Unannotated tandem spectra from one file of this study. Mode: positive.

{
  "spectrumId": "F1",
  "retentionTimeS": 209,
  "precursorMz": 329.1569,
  "MZ": [329.156],
  "rel_int": [100]
}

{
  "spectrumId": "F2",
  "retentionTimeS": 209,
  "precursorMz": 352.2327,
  "MZ": [352.232],
  "rel_int": [100]
}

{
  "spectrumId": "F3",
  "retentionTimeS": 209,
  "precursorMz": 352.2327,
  "MZ": [96.947, 96.940, 271.477, 145.633, 269.779, 68.345],
  "rel_int": [100, 98, 23, 19, 18, 15]
}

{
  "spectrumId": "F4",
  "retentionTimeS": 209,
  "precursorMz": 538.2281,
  "MZ": [538.227],
  "rel_int": [100]
}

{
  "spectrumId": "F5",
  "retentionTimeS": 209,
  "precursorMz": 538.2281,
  "MZ": [175.075, 137.059, 163.075, 311.128, 85.029, 323.128, 131.048, 96.944, 199.076, 103.970],
  "rel_int": [100, 91, 30, 20, 16, 16, 15, 14, 11, 9]
}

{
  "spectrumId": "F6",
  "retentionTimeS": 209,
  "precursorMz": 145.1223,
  "MZ": [145.122],
  "rel_int": [100]
}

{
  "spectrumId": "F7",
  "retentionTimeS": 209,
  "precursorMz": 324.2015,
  "MZ": [324.202],
  "rel_int": [100]
}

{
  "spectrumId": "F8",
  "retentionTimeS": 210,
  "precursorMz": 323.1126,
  "MZ": [323.113],
  "rel_int": [100]
}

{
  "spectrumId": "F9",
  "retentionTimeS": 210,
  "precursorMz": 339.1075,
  "MZ": [339.108],
  "rel_int": [100]
}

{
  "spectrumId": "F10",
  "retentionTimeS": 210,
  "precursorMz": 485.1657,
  "MZ": [485.166],
  "rel_int": [100]
}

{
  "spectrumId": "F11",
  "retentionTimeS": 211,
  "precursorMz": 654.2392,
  "MZ": [654.239],
  "rel_int": [100]
}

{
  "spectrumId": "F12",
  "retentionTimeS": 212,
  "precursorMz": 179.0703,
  "MZ": [179.070],
  "rel_int": [100]
}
